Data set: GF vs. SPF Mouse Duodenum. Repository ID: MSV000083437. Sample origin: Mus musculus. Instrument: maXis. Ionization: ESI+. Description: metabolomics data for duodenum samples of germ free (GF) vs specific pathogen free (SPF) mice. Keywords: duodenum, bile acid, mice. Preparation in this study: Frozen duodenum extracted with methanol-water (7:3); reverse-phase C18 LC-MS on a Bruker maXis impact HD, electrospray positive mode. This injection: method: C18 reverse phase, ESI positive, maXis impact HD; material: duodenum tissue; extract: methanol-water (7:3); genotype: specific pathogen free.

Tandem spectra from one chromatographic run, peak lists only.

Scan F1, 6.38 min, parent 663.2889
337.2730 (100); 338.2791 (25); 155.0109 (15); 229.0454 (9); 123.1177 (9); 173.0230 (8); 234.9725 (7); 291.0090 (7); 473.2658 (6); 437.1992 (6); 339.2776 (6); 86.1120 (6); 264.0920 (6); 163.1552 (6); 263.2356 (5); 171.9492 (5); 267.9241 (5); 287.0103 (5); 122.1067 (5); 145.1033 (5); 365.1311 (5); 357.1830 (5)

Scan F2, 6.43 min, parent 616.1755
616.1740 (100); 557.1575 (30); 457.2365 (12); 498.1446 (12); 264.2662 (10); 447.7088 (10); 184.0755 (9); 517.3494 (9); 131.1032 (9); 211.1482 (9); 369.2216 (9); 120.0810 (8); 133.0977 (8); 614.1793 (8); 142.9537 (8); 269.1454 (8); 337.2129 (8); 513.1621 (8); 386.1801 (8); 500.3109 (8); 198.9692 (7); 450.2234 (7)

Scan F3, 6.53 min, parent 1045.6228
520.3395 (100); 544.3416 (71); 184.0741 (70); 545.3405 (44); 566.3223 (35); 521.3411 (29); 542.3168 (26); 546.3458 (16); 568.3410 (15); 567.3130 (12); 544.4180 (11); 186.0810 (11); 523.3506 (10); 522.3433 (10); 503.3399 (9); 361.2670 (9); 104.1070 (7); 185.0760 (7); 543.3243 (7); 617.1789 (7); 86.0991 (7); 520.2841 (6)

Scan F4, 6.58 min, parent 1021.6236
520.3401 (100); 544.3383 (77); 184.0729 (51); 542.3163 (38); 521.3426 (34); 545.3463 (20); 543.3237 (19); 548.2733 (15); 526.2895 (13); 500.2694 (11); 590.3237 (11); 606.2990 (10); 104.1071 (10); 385.3023 (8); 464.2293 (7); 544.4307 (7); 577.2485 (7); 342.2108 (7); 384.2456 (7); 569.3544 (7); 349.1739 (7); 461.3599 (7)

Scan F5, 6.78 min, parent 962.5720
454.2922 (100); 313.2734 (38); 436.2795 (29); 455.2938 (25); 496.3410 (15); 437.2835 (10); 456.2981 (10); 314.2792 (9); 393.2371 (8); 518.3220 (8); 519.3178 (8); 497.3364 (7); 363.2950 (6); 498.3393 (5); 881.5735 (4); 394.2618 (4); 412.2477 (4); 505.3165 (4); 270.3014 (4); 282.2807 (4); 504.3070 (4); 388.4261 (4)

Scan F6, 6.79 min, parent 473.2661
433.2316 (100); 415.2208 (16); 313.2758 (9); 434.2343 (7); 120.9680 (7); 195.0034 (6); 449.1935 (6); 364.9704 (4); 467.2096 (4); 176.9903 (4); 178.9819 (4); 102.0646 (4); 100.1239 (4); 314.2733 (4); 453.3252 (4); 167.0734 (4); 195.0300 (4); 258.2582 (3); 431.1908 (3); 339.3484 (3); 236.0721 (3); 177.1649 (3)

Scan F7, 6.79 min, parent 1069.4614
616.1757 (100); 518.3201 (36); 617.1817 (33); 570.3436 (21); 615.1731 (15); 496.3420 (14); 497.3393 (14); 1069.4526 (12); 1065.6750 (12); 184.0758 (8); 569.3284 (7); 614.1855 (7); 616.3842 (7); 730.3575 (7); 519.3276 (7); 618.1952 (7); 523.0491 (7); 674.5331 (7); 560.3334 (6); 619.2018 (6); 398.1830 (6); 605.0268 (6)

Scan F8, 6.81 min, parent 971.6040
518.3201 (100); 496.3373 (54); 519.3210 (34); 104.1080 (14); 459.2430 (13); 520.3290 (11); 496.4129 (7); 497.3401 (6); 498.3621 (6); 184.0735 (5); 517.9677 (5); 521.3409 (5); 105.1093 (4); 518.4288 (4); 522.0946 (4); 349.8462 (4); 478.3164 (4); 290.2861 (4); 511.2236 (4); 379.6960 (4); 494.6937 (4); 613.6232 (4)

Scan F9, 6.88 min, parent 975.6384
496.3419 (100); 518.3166 (75); 497.3382 (45); 544.3336 (31); 104.1073 (26); 520.3263 (17); 475.0064 (16); 184.0704 (15); 498.3619 (15); 519.3181 (15); 522.3558 (14); 515.2944 (13); 229.1536 (12); 286.1385 (12); 485.7064 (12); 546.3547 (12); 264.2630 (12); 545.3423 (12); 407.2617 (11); 616.1876 (11); 810.6578 (11); 523.4715 (11)

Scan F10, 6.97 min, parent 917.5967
480.3075 (100); 438.2965 (48); 481.3081 (33); 339.2879 (29); 482.3579 (25); 462.2943 (16); 439.2986 (12); 483.3652 (10); 482.2601 (9); 420.2792 (8); 340.2908 (7); 267.2833 (5); 104.1075 (5); 544.3326 (5); 198.0505 (4); 463.2990 (4); 518.3120 (4); 155.0105 (4); 266.2854 (4); 482.3024 (4); 522.3528 (4); 481.2001 (4)

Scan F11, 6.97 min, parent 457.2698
417.2356 (100); 176.9934 (36); 418.2417 (9); 399.2268 (8); 433.1988 (7); 140.0704 (7); 266.2794 (7); 313.2710 (6); 400.2258 (6); 420.2162 (6); 290.9355 (5); 270.2913 (5); 56.0086 (5); 94.0200 (5); 416.1998 (5); 295.3166 (4); 382.9781 (4); 451.2099 (4); 228.9731 (4); 135.1188 (4); 136.9318 (4); 179.0136 (4)

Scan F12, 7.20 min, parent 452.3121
280.2992 (100); 281.3027 (26); 298.3091 (24); 155.0084 (23); 452.3093 (16); 133.0954 (15); 169.0523 (14); 413.2609 (14); 323.1555 (13); 140.0806 (13); 247.9676 (13); 206.0922 (13); 80.9529 (12); 84.0912 (12); 95.0831 (12); 124.0206 (12); 316.1649 (12); 139.1059 (11); 109.1000 (11); 311.1797 (11); 140.0641 (11); 164.9296 (11)
